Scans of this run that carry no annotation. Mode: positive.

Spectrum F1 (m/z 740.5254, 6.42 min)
599.506 100
740.528 60
313.274 10

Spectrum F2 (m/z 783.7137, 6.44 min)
184.073 100
185.076 17
781.078 4

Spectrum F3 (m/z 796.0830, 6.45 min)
184.072 100
784.588 72
785.593 66
796.078 15
747.496 10
748.501 8
623.501 7
624.507 5
794.052 4

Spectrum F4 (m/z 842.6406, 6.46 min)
784.588 100
842.636 30
184.072 11

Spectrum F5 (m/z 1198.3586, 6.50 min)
1198.356 100
806.572 87
784.593 24
830.573 22
808.584 19
792.600 9
780.554 9
807.589 8
785.581 7
804.569 6
747.498 6
793.593 4
804.526 4
809.567 4
184.075 4
807.560 3
782.577 3
793.626 3

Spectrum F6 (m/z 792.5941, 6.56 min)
792.594 100
734.573 37
184.073 20
651.535 3

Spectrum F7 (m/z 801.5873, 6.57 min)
801.585 100
743.578 15
219.174 13
184.073 11
784.588 8
772.584 8
796.592 5
794.584 5
611.508 3
794.546 2
590.561 2
795.575 2
773.603 2
185.075 2
771.500 1
774.589 1
756.550 1
222.013 1

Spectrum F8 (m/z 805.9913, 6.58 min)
184.072 100
784.589 92
747.498 29
623.505 24
785.602 15
797.589 11
786.593 6
796.593 5
756.556 4
734.569 4
601.536 3

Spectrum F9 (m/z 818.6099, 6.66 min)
760.588 100
818.615 74
184.073 19

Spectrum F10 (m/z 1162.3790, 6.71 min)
782.569 100
783.576 11
723.492 9
599.500 5

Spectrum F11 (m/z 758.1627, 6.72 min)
184.073 100
185.076 5

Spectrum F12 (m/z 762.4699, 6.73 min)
184.072 100
185.075 57
186.077 33
760.164 14
124.999 7

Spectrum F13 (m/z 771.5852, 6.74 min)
760.589 100
184.072 77
723.496 14
185.076 10
599.502 8
761.592 7

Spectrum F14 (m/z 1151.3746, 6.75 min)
782.574 100
760.585 91
1151.370 37
761.588 16
723.497 9
783.583 8
783.551 8
184.072 7

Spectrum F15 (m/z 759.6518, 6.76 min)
184.073 100
185.076 14

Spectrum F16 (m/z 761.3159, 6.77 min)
184.072 100
185.075 39
759.164 11
124.999 7

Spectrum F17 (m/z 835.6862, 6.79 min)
184.072 100
185.075 41
832.945 23
124.999 8
525.375 4

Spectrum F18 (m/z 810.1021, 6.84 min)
184.073 100
808.021 24
124.999 10
524.372 10
184.962 6
86.097 4
526.330 4
185.168 4
808.580 4
184.856 3

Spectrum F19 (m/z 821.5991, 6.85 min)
810.602 100
184.072 20
811.603 14
773.510 13
649.516 13
812.614 5
813.611 5

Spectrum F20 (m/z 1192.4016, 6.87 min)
787.604 100
786.598 92
810.601 58
811.611 55
788.611 29
809.584 15
184.071 14
812.608 13
1192.412 11
808.597 6
812.647 4
789.613 3

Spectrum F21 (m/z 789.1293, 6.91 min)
184.073 100
185.076 36
186.078 18
124.999 5

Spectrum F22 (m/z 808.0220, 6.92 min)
786.604 100
787.608 90
749.511 77
625.520 54
184.073 52
788.612 30
603.539 13
146.981 6
185.076 4

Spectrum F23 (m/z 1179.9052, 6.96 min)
786.605 100
787.608 52
812.622 8
184.073 7

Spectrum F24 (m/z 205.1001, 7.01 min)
149.022 100
121.027 10
163.967 10
175.125 5
93.033 4
127.953 3
78.952 3

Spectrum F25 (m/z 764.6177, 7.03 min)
764.607 100
579.536 68
623.542 15
184.072 9

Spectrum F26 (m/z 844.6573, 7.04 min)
786.604 100
184.073 21
814.625 3

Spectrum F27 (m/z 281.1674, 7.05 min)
151.027 100
150.025 73
149.023 49
281.166 22
207.091 16
206.088 6
205.087 3
122.030 3
121.029 3

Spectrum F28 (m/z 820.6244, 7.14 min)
820.628 100
762.604 74
184.073 19

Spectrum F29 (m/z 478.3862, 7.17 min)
88.111 100
478.386 44
461.382 4

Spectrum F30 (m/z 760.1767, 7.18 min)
184.073 100
185.077 6

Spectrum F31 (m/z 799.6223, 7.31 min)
788.619 100
184.073 43
751.532 12
627.536 8
789.624 8
185.077 4

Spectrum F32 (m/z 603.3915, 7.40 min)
370.367 100
369.346 62
370.345 50
335.192 48
279.108 43
241.195 40
265.276 21

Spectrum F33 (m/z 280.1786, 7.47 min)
149.023 100
150.026 97
206.089 18
205.085 6
121.028 5
122.031 4

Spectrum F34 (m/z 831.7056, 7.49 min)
831.698 100
184.073 19
773.656 19
465.348 2
772.487 1
825.634 1

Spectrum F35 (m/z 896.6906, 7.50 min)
838.638 100
896.682 32
184.072 6

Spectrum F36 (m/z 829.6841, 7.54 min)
829.672 100
184.072 14
646.490 1
770.486 1
185.075 1
822.669 1
821.646 1

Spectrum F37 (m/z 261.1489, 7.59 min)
158.995 100
98.977 98
200.966 90
98.971 71
159.028 69
261.152 59
99.977 50
202.115 39
159.993 35
226.136 14
226.180 14
201.051 13

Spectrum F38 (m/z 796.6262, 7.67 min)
796.626 100
737.549 12
778.661 11
616.606 5
598.593 2
591.579 2
184.072 2
779.631 1
264.269 1
736.521 1
655.605 1
250.250 1
613.568 1
663.459 1
634.620 1
794.079 1
783.588 1
607.563 1

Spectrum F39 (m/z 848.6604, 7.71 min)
848.664 100
790.637 71
184.073 15

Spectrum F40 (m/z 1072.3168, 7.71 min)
1072.318 100
371.102 14
445.125 11
355.073 10
429.088 9
1037.288 8
1021.248 4
503.108 4
281.050 3
341.021 2
1037.251 2
519.137 2
577.116 2
221.085 1
1068.838 1
1068.912 1
223.065 1
415.039 1

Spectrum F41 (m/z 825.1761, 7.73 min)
184.073 100
813.690 86
814.693 80
825.173 38
776.605 20
777.602 15
653.606 9
652.600 9
766.555 9
185.077 9
810.660 5
809.647 4
812.628 4
811.668 3

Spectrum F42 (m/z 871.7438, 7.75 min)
813.690 100
871.743 21
184.072 13

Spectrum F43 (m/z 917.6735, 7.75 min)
917.674 100
835.673 79
776.595 12
816.654 5
652.610 4

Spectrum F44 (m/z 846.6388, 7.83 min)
846.642 100
787.566 14
788.631 11
663.572 3
184.073 2
786.529 1
759.582 1
641.586 1
786.559 1

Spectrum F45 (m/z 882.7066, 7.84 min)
824.660 100
824.556 10
184.072 8
822.525 6
822.654 4
823.534 4
844.565 4
781.606 4
781.578 4

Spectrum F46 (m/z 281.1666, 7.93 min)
151.028 100
150.026 79
149.023 55
281.168 23
207.089 18
206.089 9
205.087 4
122.032 3
121.028 3

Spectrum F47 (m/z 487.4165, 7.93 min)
487.419 100
427.357 47
429.380 45
203.106 22
165.091 20
445.369 15
399.338 12
151.074 10
179.071 7
209.082 6
97.075 5
177.085 4
245.160 4
399.352 4
175.073 4
203.135 4
202.105 4
263.160 3

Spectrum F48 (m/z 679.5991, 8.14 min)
59.062 100
619.196 29
581.547 21
618.180 16
602.596 11
262.249 10
289.097 10
662.453 9
383.349 8
369.356 8
677.412 7
661.546 7
643.772 7
663.454 6
662.476 6
60.065 5
413.279 4

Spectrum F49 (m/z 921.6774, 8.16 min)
643.534 100
642.582 14
301.143 7
839.687 6
859.668 5
839.718 3
756.568 3

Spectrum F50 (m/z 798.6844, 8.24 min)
780.677 100
798.688 71
618.620 44
391.285 15
264.268 14
600.609 11
636.634 7
250.252 4

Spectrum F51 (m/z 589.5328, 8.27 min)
589.536 100
59.062 22
221.114 11
370.360 2

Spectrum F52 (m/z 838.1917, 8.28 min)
779.617 100
778.614 77
654.616 50
655.620 45
838.186 13
780.562 3

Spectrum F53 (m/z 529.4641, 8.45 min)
529.466 100
259.169 20
221.117 16
165.054 13
473.400 11
147.044 7
203.106 6
277.176 4
413.267 1
512.438 1
251.115 1
527.784 1
301.141 1
235.171 1
428.361 1

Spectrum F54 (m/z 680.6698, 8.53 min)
680.669 100
663.458 45
607.392 14
59.062 10
551.332 9
495.268 7
604.604 4
439.204 2
369.354 2

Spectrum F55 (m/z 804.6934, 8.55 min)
804.687 100
413.267 31
414.271 26
184.073 11
369.354 3
703.580 3
621.491 2
745.491 2
744.463 2
670.627 1
744.546 1

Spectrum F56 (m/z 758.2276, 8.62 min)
758.226 100
281.052 13
503.109 10
429.087 10
341.018 6
355.072 4
415.040 4
184.073 4
221.083 3
147.064 1
326.968 1
207.032 1
755.806 1
369.122 1
295.104 1
266.996 1

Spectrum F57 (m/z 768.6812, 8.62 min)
768.691 100
282.277 26
389.312 19
88.113 10
579.545 6
709.515 5
750.538 5
184.074 3
310.309 3
523.387 2
495.418 2
751.573 2
750.645 2
627.537 2
341.312 2
400.204 1
751.517 1
751.649 1

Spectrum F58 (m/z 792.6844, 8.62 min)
792.688 100
310.312 18
385.277 10
493.391 8
88.112 6
607.580 5
774.558 3
775.597 2
603.526 2
641.545 2
184.074 2
603.544 2
339.287 2
491.376 1
577.535 1
385.255 1
543.357 1
129.100 1

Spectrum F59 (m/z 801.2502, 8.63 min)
801.248 100
219.174 17
660.636 6
59.063 6
184.071 4
784.546 2
660.683 1
659.636 1
741.535 1
184.090 1
392.285 1
659.668 1
139.121 1

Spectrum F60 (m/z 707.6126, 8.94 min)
707.609 100
429.240 17
690.724 6
59.062 5
317.117 4
369.355 1
368.338 1
648.559 1
592.569 1
367.336 1
690.604 1
630.539 1
301.216 1
385.337 1

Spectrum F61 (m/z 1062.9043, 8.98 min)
672.629 100
1062.908 84
413.267 12
1045.847 6

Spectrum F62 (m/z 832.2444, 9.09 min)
832.246 100
355.069 15
281.051 5
649.517 4
773.513 4
503.111 3
429.090 2
221.084 2
369.353 2
184.073 2
341.020 2
415.041 2
577.124 1
829.925 1
295.107 1
400.988 1
207.032 1
147.065 1

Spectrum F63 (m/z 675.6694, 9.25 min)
640.630 100
360.352 27
675.668 10
658.643 4

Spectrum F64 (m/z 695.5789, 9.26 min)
580.539 100
695.587 80
369.352 15
327.250 3

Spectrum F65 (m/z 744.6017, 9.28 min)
744.600 100
369.352 52
640.635 7
727.578 5
383.371 5
88.111 4
359.221 3
711.594 3
603.527 2
709.591 2
709.529 2
87.058 2
709.560 2

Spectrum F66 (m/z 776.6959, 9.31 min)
776.684 100
640.632 70
675.670 29
759.726 10
88.112 9
360.354 6
119.027 6
716.470 3
102.091 3

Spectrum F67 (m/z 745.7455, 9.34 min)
745.735 100
88.112 31
59.063 6
88.077 6
383.369 4
687.560 4
384.368 4
679.631 3
369.342 3
685.656 2
680.668 2
685.626 2
680.590 1
679.595 1
370.358 1

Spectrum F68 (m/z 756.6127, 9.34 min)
756.612 100
696.587 27
337.242 13
397.297 2
416.311 1
184.071 1
355.258 1

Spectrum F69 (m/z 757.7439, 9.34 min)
757.751 100
697.594 87
337.245 31
338.246 23
100.112 19
696.583 9
697.643 6
398.291 4
397.300 4
367.240 4
361.350 3
416.306 3
367.254 3

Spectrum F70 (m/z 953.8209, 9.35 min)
640.633 100
279.160 37
675.673 18
205.085 8
360.355 7
149.022 6

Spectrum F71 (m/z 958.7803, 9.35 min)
680.625 100
958.783 50
301.141 27

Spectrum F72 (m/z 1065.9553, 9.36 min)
391.285 100
1065.952 51
675.670 49
640.631 49
1048.865 20
641.593 8
149.023 6
310.308 6
408.320 4
658.636 4
392.287 3

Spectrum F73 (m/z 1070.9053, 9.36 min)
1070.900 100
680.622 72
413.267 62
663.455 3

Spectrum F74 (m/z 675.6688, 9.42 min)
640.631 100
360.353 15
675.669 13

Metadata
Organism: Mus musculus
This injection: treatment: high-fat diet, diet reversed to control; strain: C57BL/6; time: 24 weeks of age; material: plasma
Title: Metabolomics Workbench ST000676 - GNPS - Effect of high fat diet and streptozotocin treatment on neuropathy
